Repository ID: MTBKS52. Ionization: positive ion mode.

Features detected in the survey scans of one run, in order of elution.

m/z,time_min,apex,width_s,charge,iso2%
453.791,18.29,1.7e1,7,-,-
107.070,18.29,4.1e0,5,-,-
217.867,18.30,1.3e1,4,-,-
125.972,18.30,9.1e0,3,-,-
101.969,18.30,9.1e0,4,-,-
102.012,18.30,4.1e0,4,-,-
365.794,18.30,4.1e0,3,-,-
135.951,18.31,1.4e1,3,-,-
406.802,18.31,1.2e1,10,-,-
165.451,18.32,7.1e0,4,-,-
117.937,18.33,1.6e1,6,-,-
193.926,18.34,1.4e1,3,-,-
131.981,18.34,1.0e1,3,-,-
220.054,18.34,5.1e0,4,-,-
161.002,18.35,1.2e1,6,-,-
454.785,18.35,5.1e0,5,-,-
184.989,18.36,1.1e1,5,-,-
146.943,18.38,1.4e1,10,-,-
144.979,18.38,7.1e0,5,-,-
363.806,18.38,1.9e1,3,-,-
111.023,18.38,1.6e1,4,-,-
137.971,18.38,8.5e0,6,-,-
111.977,18.39,2.5e1,3,-,-
184.994,18.39,1.4e1,4,-,-
180.999,18.39,6.1e0,4,-,-
105.966,18.39,6.1e0,7,-,-
165.460,18.39,4.7e0,4,-,-
185.988,18.40,2.1e1,4,-,-
414.758,18.40,9.1e0,4,-,-
135.948,18.41,1.7e1,5,-,-
305.912,18.42,1.6e1,7,-,-
155.007,18.43,4.4e1,7,-,-
408.804,18.43,2.4e1,7,-,-
107.956,18.43,9.1e0,5,-,-
161.001,18.45,1.7e1,8,-,-
230.886,18.45,5.1e0,3,-,-
109.965,18.45,5.1e0,9,-,-
159.974,18.46,3.3e1,9,-,-
108.963,18.46,5.1e0,3,-,-
185.996,18.47,2.4e1,3,-,-
408.787,18.48,1.8e1,5,-,-
156.995,18.48,4.2e0,3,-,-
111.973,18.49,2.2e1,7,-,-
246.874,18.50,3.8e1,6,-,-
184.999,18.50,1.0e1,5,-,-
143.964,18.52,4.2e1,12,-,-
116.960,18.52,7.1e0,4,-,-
107.075,18.53,8.1e0,11,-,-
141.785,18.53,5.1e0,4,-,-
158.014,18.53,5.1e0,5,-,-
110.982,18.53,4.1e0,5,-,-
155.003,18.54,4.3e1,7,-,-
256.894,18.54,9.1e0,5,-,-
108.963,18.54,6.1e0,6,-,-
182.982,18.54,2.8e1,6,-,-
453.793,18.55,1.2e1,6,-,-
140.995,18.55,8.8e0,4,-,-
291.878,18.55,6.1e0,4,-,-
103.972,18.55,4.1e0,3,-,-
100.936,18.56,1.9e1,6,-,-
145.971,18.56,1.7e1,3,-,-
241.892,18.56,1.6e1,4,-,-
137.982,18.56,4.1e0,4,-,-
111.977,18.57,1.2e1,7,-,-
185.929,18.57,6.1e0,4,-,-
125.983,18.57,5.1e0,5,-,-
185.993,18.58,2.0e1,3,-,-
117.939,18.59,3.7e1,18,-,-
201.020,18.59,1.5e1,7,-,-
140.963,18.59,1.1e1,5,-,-
141.000,18.59,8.0e0,3,-,-
102.095,18.60,1.3e1,11,-,-
141.864,18.60,7.1e0,4,-,-
139.021,18.60,5.1e0,5,-,-
467.817,18.60,4.1e0,3,-,-
102.954,18.61,4.1e0,9,-,-
131.935,18.62,7.1e0,4,-,-
135.951,18.63,2.4e1,7,-,-
453.783,18.63,8.1e0,3,-,-
128.956,18.64,4.1e1,17,-,-
105.965,18.64,5.1e0,9,-,-
159.978,18.65,2.9e1,5,-,-
185.989,18.65,1.9e1,9,-,-
174.029,18.66,5.1e0,4,-,-
110.978,18.66,4.1e0,5,-,-
201.015,18.68,1.7e1,2,-,-
179.077,18.69,5.1e0,5,-,-
246.875,18.70,3.0e1,3,-,-
138.978,18.70,6.1e0,3,-,-
137.966,18.70,4.1e0,4,-,-
363.813,18.71,8.1e0,3,-,-
220.044,18.71,7.1e0,5,-,-
102.098,18.72,1.5e1,8,-,-
217.872,18.72,7.1e0,3,-,-
159.974,18.73,2.3e1,4,-,-
126.966,18.73,4.1e0,4,-,-
258.893,18.74,2.9e1,12,-,-
144.964,18.74,9.1e0,7,-,-
186.971,18.76,2.1e1,4,-,-
408.805,18.76,1.3e1,5,-,-
